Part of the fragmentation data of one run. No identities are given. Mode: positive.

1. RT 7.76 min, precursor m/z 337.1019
93.0692 : 16 | 107.0672 : 9 | 109.0982 : 15 | 137.1282 : 19 | 155.2009 : 9 |
171.0029 : 11 | 207.2119 : 18 | 263.3058 : 3 | 299.0386 : 15 | 307.2669 : 10 |
315.1287 : 8 | 319.2962 : 11 | 328.0417 : 11 | 335.1712 : 18 | 335.2186 : 10 |
337.1020 : 100

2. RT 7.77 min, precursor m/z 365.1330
167.1061 : 24 | 170.0901 : 12 | 172.9852 : 21 | 177.1219 : 6 | 225.0257 : 15 |
225.2169 : 11 | 243.0335 : 21 | 266.0500 : 18 | 267.1588 : 25 | 286.2604 : 4 |
334.2057 : 13 | 349.2656 : 20 | 363.2583 : 17 | 363.2934 : 23 | 365.1315 : 100

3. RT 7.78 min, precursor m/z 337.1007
107.0737 : 12 | 137.1379 : 20 | 153.1145 : 10 | 157.1026 : 14 | 165.1302 : 7 |
171.0295 : 17 | 217.2352 : 11 | 223.2107 : 9 | 225.7918 : 3 | 247.1559 : 10 |
259.0455 : 8 | 267.1205 : 18 | 289.2577 : 10 | 293.2580 : 11 | 319.1904 : 11 |
337.1019 : 100

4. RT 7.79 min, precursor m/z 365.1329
145.0258 : 18 | 149.1314 : 28 | 198.1126 : 15 | 281.2428 : 18 | 283.1631 : 20 |
317.2011 : 13 | 335.3071 : 15 | 336.2559 : 17 | 346.2436 : 14 | 347.2931 : 17 |
348.3219 : 21 | 349.2592 : 24 | 363.1388 : 20 | 363.1692 : 17 | 363.2109 : 26 |
363.2564 : 30 | 365.1349 : 100

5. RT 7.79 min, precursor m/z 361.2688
149.1339 : 19 | 150.0668 : 5 | 163.0758 : 38 | 187.0999 : 36 | 199.0443 : 35 |
230.9893 : 19 | 243.2019 : 29 | 247.9235 : 21 | 264.2640 : 23 | 309.2114 : 16 |
327.2243 : 16 | 329.8992 : 5 | 341.2995 : 24 | 361.2682 : 100

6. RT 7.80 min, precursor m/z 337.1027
109.1051 : 7 | 137.1360 : 10 | 165.0821 : 5 | 195.1058 : 10 | 195.1392 : 8 |
229.1444 : 9 | 273.2590 : 10 | 289.1773 : 6 | 292.2673 : 7 | 297.3037 : 8 |
307.2619 : 8 | 316.1530 : 9 | 319.1914 : 8 | 322.0190 : 7 | 333.8947 : 6 |
335.2242 : 7 | 335.2680 : 11 | 337.1047 : 100

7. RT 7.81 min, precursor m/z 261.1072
169.0952 : 15 | 193.8671 : 12 | 205.0829 : 15 | 207.1414 : 15 | 209.2304 : 3 |
218.1467 : 15 | 221.9072 : 16 | 253.8956 : 15 | 261.1081 : 100

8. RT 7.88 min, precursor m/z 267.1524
149.1320 : 100 | 174.1329 : 70 | 198.1049 : 93 | 247.9809 : 52 | 249.1520 : 78 |
251.1297 : 93

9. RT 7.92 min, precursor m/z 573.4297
85.1001 : 11 | 167.0320 : 8 | 223.0948 : 6 | 235.1333 : 6 | 239.0244 : 9 |
247.1591 : 7 | 265.1001 : 10 | 279.1648 : 9 | 299.2980 : 8 | 313.0792 : 12 |
359.1162 : 9 | 365.1326 : 14 | 491.4766 : 6 | 493.3989 : 10 | 504.3096 : 7 |
570.4826 : 10 | 571.4028 : 6 | 573.4314 : 100

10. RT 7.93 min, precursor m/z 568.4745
123.1153 : 22 | 131.1050 : 22 | 177.1304 : 21 | 217.9374 : 22 | 225.1849 : 30 |
248.9187 : 20 | 282.2960 : 22 | 327.1920 : 22 | 399.1427 : 20 | 401.4217 : 23 |
537.0142 : 30 | 551.4546 : 42 | 552.4520 : 26 | 553.4400 : 20 | 565.4175 : 29 |
565.5627 : 19 | 566.3966 : 25 | 568.4783 : 100

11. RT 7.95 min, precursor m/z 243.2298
89.0619 : 9 | 95.0842 : 12 | 96.0908 : 11 | 97.1027 : 8 | 99.0790 : 11 |
103.0791 : 7 | 109.1049 : 17 | 111.1173 : 8 | 135.1121 : 8 | 145.1675 : 12 |
155.0676 : 11 | 156.9830 : 9 | 200.9653 : 8 | 207.1325 : 8 | 215.1829 : 5 |
243.2313 : 100

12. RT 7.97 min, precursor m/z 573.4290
95.0494 : 17 | 115.0734 : 22 | 143.1068 : 20 | 186.1320 : 18 | 198.0711 : 16 |
243.2359 : 17 | 261.1081 : 24 | 262.1582 : 23 | 277.0314 : 19 | 315.1588 : 21 |
338.1072 : 18 | 367.1317 : 19 | 377.1855 : 27 | 426.1965 : 25 | 470.3675 : 27 |
475.2824 : 24 | 563.3450 : 20 | 573.4300 : 100

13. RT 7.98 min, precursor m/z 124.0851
79.9504 : 27 | 82.0275 : 24 | 93.9575 : 20 | 124.0862 : 100

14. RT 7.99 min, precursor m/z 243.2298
95.0899 : 4 | 103.0720 : 6 | 109.0861 : 3 | 111.1171 : 7 | 113.0589 : 2 |
115.0775 : 6 | 117.0899 : 5 | 121.0929 : 4 | 123.1196 : 3 | 125.1365 : 5 |
135.1234 : 5 | 147.0884 : 3 | 148.0803 : 4 | 167.9753 : 5 | 173.1498 : 6 |
224.1341 : 4 | 233.1980 : 4 | 243.2301 : 100

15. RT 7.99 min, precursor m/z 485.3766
188.1502 : 5 | 228.0658 : 3 | 228.9599 : 6 | 231.2013 : 5 | 244.2279 : 4 |
245.2467 : 5 | 300.1253 : 3 | 348.2922 : 3 | 359.0405 : 3 | 368.2267 : 4 |
423.3550 : 3 | 424.2242 : 3 | 457.3747 : 3 | 467.3736 : 4 | 483.2813 : 4 |
483.3564 : 4 | 483.5528 : 4 | 485.3792 : 100

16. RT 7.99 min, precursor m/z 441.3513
83.0876 : 6 | 97.1006 : 6 | 125.0941 : 6 | 171.0998 : 8 | 219.2063 : 8 |
221.0145 : 7 | 223.1662 : 9 | 245.1687 : 8 | 263.2323 : 6 | 267.1466 : 6 |
303.2938 : 6 | 371.1636 : 8 | 409.2519 : 6 | 423.1953 : 7 | 424.3472 : 6 |
438.4975 : 8 | 439.3569 : 7 | 441.3532 : 100

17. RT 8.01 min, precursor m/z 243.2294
83.1057 : 7 | 103.0680 : 5 | 103.0875 : 5 | 107.0826 : 7 | 111.0792 : 5 |
117.0891 : 6 | 137.1331 : 5 | 150.1300 : 4 | 153.1266 : 5 | 159.1408 : 5 |
174.9819 : 5 | 186.1231 : 6 | 243.2308 : 100

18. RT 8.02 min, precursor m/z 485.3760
157.0874 : 18 | 191.9882 : 11 | 206.1529 : 15 | 229.9913 : 25 | 246.1891 : 13 |
249.1382 : 13 | 267.2733 : 15 | 291.2116 : 14 | 333.2968 : 14 | 389.2455 : 13 |
405.3608 : 17 | 441.9692 : 13 | 465.3430 : 13 | 470.3699 : 14 | 482.7511 : 15 |
483.2720 : 13 | 483.3578 : 16 | 485.3792 : 100

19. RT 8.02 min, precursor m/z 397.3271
91.9680 : 14 | 139.1437 : 13 | 171.0996 : 9 | 192.8943 : 12 | 216.1796 : 10 |
244.2089 : 16 | 245.0437 : 12 | 258.2285 : 11 | 273.2579 : 9 | 281.3026 : 11 |
291.2932 : 14 | 296.2939 : 10 | 301.0848 : 10 | 326.8170 : 10 | 328.8146 : 11 |
341.3065 : 10 | 379.3298 : 10 | 397.3250 : 100

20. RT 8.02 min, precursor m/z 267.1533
165.1582 : 62 | 167.1373 : 50 | 185.8841 : 76 | 203.1218 : 53 | 205.1248 : 47 |
209.0798 : 85 | 214.1436 : 68 | 219.2090 : 100 | 249.1508 : 47 | 251.1067 : 100 |
251.2393 : 65

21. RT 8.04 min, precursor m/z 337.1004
111.0853 : 14 | 121.0860 : 14 | 164.7921 : 8 | 249.1378 : 11 | 303.1993 : 9 |
335.1812 : 14 | 337.0999 : 100

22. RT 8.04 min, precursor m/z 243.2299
117.0896 : 12 | 131.1046 : 19 | 165.1681 : 18 | 175.1081 : 13 | 189.1343 : 17 |
228.2035 : 15 | 243.2307 : 100

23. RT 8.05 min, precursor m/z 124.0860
123.5926 : 13 | 124.0849 : 100 | 124.4664 : 6

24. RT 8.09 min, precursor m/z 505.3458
107.0864 : 21 | 125.1123 : 15 | 160.9706 : 18 | 172.1073 : 15 | 215.1248 : 16 |
239.0188 : 12 | 249.1141 : 9 | 277.2204 : 10 | 279.1635 : 21 | 291.1516 : 11 |
347.2719 : 11 | 448.2733 : 16 | 457.2525 : 16 | 457.3163 : 9 | 480.9128 : 15 |
503.2872 : 11 | 503.3631 : 14 | 505.3489 : 100

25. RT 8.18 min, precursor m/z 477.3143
193.0771 : 11 | 224.2414 : 11 | 233.0794 : 6 | 235.1331 : 8 | 293.1523 : 7 |
306.2106 : 16 | 307.0999 : 13 | 363.1616 : 9 | 363.2147 : 9 | 366.1850 : 10 |
417.3082 : 9 | 420.2384 : 11 | 445.3044 : 9 | 471.7925 : 11 | 475.2941 : 7 |
475.3245 : 9 | 475.3755 : 12 | 477.3147 : 100

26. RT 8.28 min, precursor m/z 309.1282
102.1152 : 4 | 109.0283 : 5 | 113.0954 : 6 | 127.1567 : 4 | 180.2297 : 4 |
249.2182 : 4 | 260.8672 : 5 | 275.2745 : 4 | 277.1379 : 4 | 293.2900 : 4 |
307.1551 : 4 | 307.3491 : 2 | 309.1315 : 100

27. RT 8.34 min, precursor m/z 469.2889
157.1227 : 13 | 212.1612 : 7 | 250.2119 : 11 | 258.2227 : 7 | 281.2498 : 10 |
297.2105 : 9 | 313.1780 : 6 | 348.2629 : 10 | 375.2189 : 7 | 382.8334 : 6 |
399.2703 : 10 | 437.3769 : 9 | 467.3009 : 7 | 467.3402 : 9 | 467.3562 : 7 |
469.2928 : 100

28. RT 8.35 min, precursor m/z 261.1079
191.0103 : 14 | 241.0208 : 13 | 261.1109 : 100

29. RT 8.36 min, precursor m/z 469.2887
125.0967 : 21 | 149.0930 : 16 | 165.0923 : 11 | 213.1548 : 19 | 235.1460 : 16 |
249.0764 : 18 | 256.1441 : 14 | 269.0288 : 16 | 275.9982 : 11 | 284.9899 : 9 |
305.1183 : 15 | 407.0322 : 16 | 411.3304 : 16 | 417.3624 : 16 | 434.2513 : 15 |
434.3343 : 11 | 467.3828 : 12 | 469.2957 : 100

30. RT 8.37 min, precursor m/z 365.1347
149.0200 : 22 | 219.0772 : 18 | 243.0971 : 19 | 269.2412 : 26 | 363.1836 : 25 |
363.2841 : 16 | 363.3373 : 8 | 365.1330 : 100

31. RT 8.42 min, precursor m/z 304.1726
91.0481 : 16 | 113.0610 : 100 | 113.8418 : 9 | 114.0607 : 30 | 200.1953 : 16 |
210.8897 : 12 | 216.8893 : 13 | 217.8847 : 21 | 222.8690 : 21 | 230.8776 : 27 |
233.9013 : 19 | 234.8983 : 27 | 238.8829 : 17 | 246.8995 : 23 | 264.8863 : 25 |
279.8955 : 21 | 279.9288 : 26 | 287.1383 : 26

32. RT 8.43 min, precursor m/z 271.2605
90.0607 : 43 | 95.0841 : 14 | 102.0685 : 25 | 111.0773 : 22 | 165.1636 : 19 |
195.0636 : 5 | 212.8607 : 18 | 230.2213 : 31 | 241.2123 : 20 | 243.2290 : 21 |
261.1974 : 19 | 261.2620 : 26 | 271.2629 : 100

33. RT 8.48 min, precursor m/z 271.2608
89.0619 : 12 | 109.0966 : 12 | 111.1152 : 12 | 113.1353 : 3 | 138.0936 : 17 |
171.0584 : 9 | 185.1604 : 9 | 233.9045 : 11 | 243.2323 : 20 | 246.9998 : 4 |
257.9029 : 12 | 261.2400 : 38 | 262.2417 : 12 | 271.2619 : 100

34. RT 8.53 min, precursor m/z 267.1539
132.0029 : 17 | 167.0708 : 12 | 187.1411 : 15 | 191.0957 : 20 | 203.1422 : 13 |
207.1383 : 17 | 222.0760 : 16 | 267.1571 : 100

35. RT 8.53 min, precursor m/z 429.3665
85.9418 : 10 | 97.0674 : 14 | 108.0798 : 10 | 135.1144 : 12 | 149.0952 : 12 |
161.1245 : 13 | 175.1141 : 12 | 229.1501 : 14 | 232.0594 : 13 | 253.1692 : 10 |
324.3350 : 12 | 338.2899 : 11 | 358.3207 : 12 | 393.4344 : 13 | 411.3299 : 11 |
411.3699 : 25 | 427.3540 : 11 | 429.3712 : 100

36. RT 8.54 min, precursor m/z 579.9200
116.1181 : 26 | 117.0896 : 73 | 151.1130 : 27 | 173.1541 : 100 | 189.1516 : 28 |
204.0914 : 34 | 214.1614 : 35 | 231.1956 : 31 | 301.2238 : 27 | 338.2350 : 29 |
429.3675 : 26 | 482.3631 : 34 | 561.3986 : 32 | 571.4561 : 26 | 572.9089 : 31 |
577.4171 : 26 | 578.4197 : 43 | 579.9230 : 49

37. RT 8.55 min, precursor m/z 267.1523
116.9956 : 80 | 171.9794 : 77 | 211.8485 : 49 | 222.1922 : 69 | 223.1550 : 71 |
245.8717 : 60 | 248.1471 : 100 | 249.1457 : 63

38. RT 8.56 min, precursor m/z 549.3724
95.0854 : 22 | 181.1290 : 14 | 221.0804 : 16 | 237.1047 : 19 | 268.2032 : 18 |
280.2628 : 20 | 298.3510 : 22 | 310.2885 : 23 | 321.2050 : 24 | 346.6823 : 24 |
529.4786 : 18 | 533.1326 : 15 | 536.9974 : 20 | 546.4205 : 22 | 546.4949 : 16 |
546.9885 : 17 | 547.3958 : 43 | 549.3778 : 100

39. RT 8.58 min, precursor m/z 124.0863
123.0870 : 23 | 123.1222 : 30 | 124.0389 : 17 | 124.0880 : 100

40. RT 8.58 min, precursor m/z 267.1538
90.0874 : 18 | 177.0938 : 70 | 223.2115 : 55 | 225.1317 : 100 | 228.2380 : 67 |
241.1542 : 82 | 251.2341 : 67 | 265.1397 : 70 | 265.2500 : 91

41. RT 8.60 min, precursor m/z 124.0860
123.0906 : 12 | 124.0868 : 100

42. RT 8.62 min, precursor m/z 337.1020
97.1030 : 7 | 99.1170 : 7 | 183.1045 : 7 | 205.2373 : 4 | 235.1159 : 4 |
249.1868 : 4 | 265.2503 : 6 | 296.3367 : 3 | 314.1032 : 7 | 319.1848 : 5 |
335.1804 : 5 | 335.2175 : 5 | 335.3014 : 7 | 337.1048 : 100

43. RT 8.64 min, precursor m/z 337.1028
259.1684 : 5 | 319.2166 : 6 | 319.2878 : 4 | 320.2885 : 7 | 335.1590 : 8 |
335.1828 : 7 | 335.2265 : 15 | 337.1049 : 100

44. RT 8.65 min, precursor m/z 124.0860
123.0909 : 14 | 123.8504 : 10 | 123.9667 : 9 | 124.0401 : 15 | 124.0669 : 9 |
124.0871 : 100

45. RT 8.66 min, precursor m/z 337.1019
163.1177 : 11 | 191.1482 : 5 | 196.1251 : 5 | 224.1197 : 4 | 235.1429 : 7 |
244.0480 : 5 | 261.2657 : 4 | 263.0327 : 6 | 287.3041 : 2 | 317.1629 : 7 |
319.2054 : 5 | 320.2167 : 4 | 321.1939 : 5 | 335.1511 : 5 | 335.1793 : 14 |
335.2350 : 9 | 337.1046 : 100

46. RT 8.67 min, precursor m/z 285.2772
103.0751 : 17 | 113.0599 : 26 | 117.0902 : 17 | 167.1430 : 22 | 183.0502 : 14 |
191.1261 : 16 | 204.1371 : 17 | 228.8941 : 16 | 233.8894 : 11 | 234.2276 : 16 |
245.8808 : 19 | 257.2447 : 13 | 261.8905 : 14 | 275.2608 : 19 | 279.8992 : 22 |
285.2779 : 100

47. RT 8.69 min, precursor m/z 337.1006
83.0224 : 8 | 109.0738 : 11 | 109.1008 : 8 | 138.1194 : 9 | 166.1609 : 6 |
179.2254 : 5 | 191.1068 : 7 | 249.1075 : 10 | 258.8601 : 8 | 261.1465 : 10 |
276.2825 : 4 | 326.1919 : 9 | 335.1874 : 8 | 335.2275 : 8 | 335.2822 : 8 |
337.1032 : 100

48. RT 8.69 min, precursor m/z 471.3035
97.0635 : 18 | 123.0933 : 14 | 123.1199 : 15 | 161.0816 : 13 | 187.0349 : 16 |
269.1526 : 11 | 307.2435 : 12 | 336.8191 : 13 | 363.1736 : 13 | 365.0014 : 9 |
375.3580 : 16 | 395.2457 : 17 | 408.3586 : 9 | 424.7255 : 10 | 452.3594 : 9 |
468.3780 : 10 | 469.3181 : 8 | 471.3060 : 100

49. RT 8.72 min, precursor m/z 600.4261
81.0289 : 28 | 97.1007 : 27 | 101.0982 : 29 | 115.1119 : 100 | 116.1171 : 31 |
173.1515 : 80 | 176.1354 : 29 | 177.1359 : 28 | 209.1436 : 31 | 232.1908 : 28 |
233.1764 : 37 | 249.2080 : 29 | 371.2394 : 29 | 408.2940 : 32 | 524.4459 : 34 |
565.4163 : 29 | 578.8970 : 36 | 598.6163 : 46

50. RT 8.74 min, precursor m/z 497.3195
175.1298 : 10 | 270.3168 : 7 | 271.3295 : 11 | 275.2802 : 9 | 284.8213 : 11 |
289.1497 : 10 | 298.3376 : 7 | 398.3396 : 9 | 433.3255 : 11 | 476.4415 : 6 |
481.2263 : 6 | 494.5642 : 23 | 495.1968 : 11 | 495.3342 : 12 | 495.4361 : 8 |
495.5336 : 10 | 495.5699 : 10 | 497.3210 : 100

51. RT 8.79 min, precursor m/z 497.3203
123.1090 : 22 | 162.9082 : 21 | 164.0807 : 19 | 165.0924 : 18 | 173.0754 : 22 |
208.9137 : 22 | 217.0658 : 15 | 308.1802 : 23 | 359.0228 : 10 | 494.5701 : 30 |
495.2866 : 19 | 495.3398 : 22 | 495.3841 : 25 | 495.5687 : 35 | 495.7565 : 16 |
497.3244 : 100

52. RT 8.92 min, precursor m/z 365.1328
114.9856 : 4 | 249.8685 : 14 | 306.0959 : 10 | 318.2912 : 19 | 348.2219 : 14 |
349.2111 : 16 | 363.1429 : 12 | 363.1771 : 14 | 363.2492 : 13 | 365.1319 : 100

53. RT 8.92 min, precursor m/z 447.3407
149.0197 : 9 | 202.1046 : 20 | 229.1469 : 20 | 309.1346 : 12 | 323.1093 : 10 |
351.2161 : 15 | 369.2939 : 13 | 389.3131 : 9 | 399.2303 : 14 | 411.3578 : 19 |
445.2366 : 10 | 445.3187 : 14 | 445.3677 : 10 | 445.4224 : 10 | 447.3420 : 100

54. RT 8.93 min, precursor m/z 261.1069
113.0606 : 25 | 164.1032 : 18 | 202.0564 : 25 | 207.1353 : 17 | 238.0003 : 16 |
245.1533 : 12 | 261.1100 : 100

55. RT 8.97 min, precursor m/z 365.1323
157.1334 : 13 | 309.1292 : 13 | 343.1325 : 7 | 347.2209 : 15 | 349.2678 : 18 |
349.3021 : 13 | 350.2854 : 15 | 363.1902 : 11 | 363.2248 : 10 | 365.1350 : 100

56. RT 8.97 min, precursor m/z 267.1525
97.1012 : 97 | 167.1204 : 47 | 209.1129 : 100 | 249.1462 : 97

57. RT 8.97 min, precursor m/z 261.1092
113.0617 : 28 | 127.1165 : 24 | 160.9786 : 18 | 244.1764 : 26 | 245.0516 : 15 |
261.1100 : 100

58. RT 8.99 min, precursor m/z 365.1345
101.0594 : 50 | 117.1055 : 92 | 117.9605 : 64 | 133.1014 : 75 | 239.1669 : 72 |
243.0725 : 100 | 243.1045 : 56 | 300.2645 : 86 | 307.0628 : 67 | 307.1221 : 53 |
325.0356 : 72 | 326.3438 : 53 | 336.2829 : 78 | 345.0344 : 72 | 349.2644 : 67 |
349.2942 : 17 | 350.3706 : 78 | 359.9785 : 44

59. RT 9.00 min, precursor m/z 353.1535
103.0733 : 19 | 103.1016 : 32 | 121.0649 : 21 | 133.0831 : 27 | 149.1029 : 22 |
181.0514 : 17 | 181.1291 : 36 | 227.1444 : 17 | 267.1575 : 21 | 289.2319 : 28 |
290.8768 : 25 | 293.1672 : 22 | 318.8788 : 19 | 338.2871 : 19 | 351.1688 : 25 |
351.2177 : 20 | 353.1562 : 100

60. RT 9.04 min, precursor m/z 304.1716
113.0611 : 100 | 114.0738 : 11 | 114.8814 : 7 | 175.8717 : 14 | 215.8881 : 15 |
216.8870 : 11 | 236.8903 : 12 | 239.8851 : 15 | 243.1549 : 11 | 243.8867 : 13 |
245.8781 : 11 | 251.9040 : 15 | 261.8878 : 15 | 263.1914 : 13 | 279.9097 : 12 |
287.1513 : 14

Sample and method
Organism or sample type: Homo sapiens
Mass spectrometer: maXis
Study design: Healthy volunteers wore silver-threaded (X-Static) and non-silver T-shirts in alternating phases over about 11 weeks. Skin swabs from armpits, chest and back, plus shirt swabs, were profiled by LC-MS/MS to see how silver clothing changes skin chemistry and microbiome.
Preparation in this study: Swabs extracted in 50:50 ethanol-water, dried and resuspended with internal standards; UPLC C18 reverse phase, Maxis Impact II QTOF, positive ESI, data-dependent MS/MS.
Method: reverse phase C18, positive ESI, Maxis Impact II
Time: Week 3
Clinical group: healthy
Material: skin swab, armpit
Data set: Lululemon clothes study
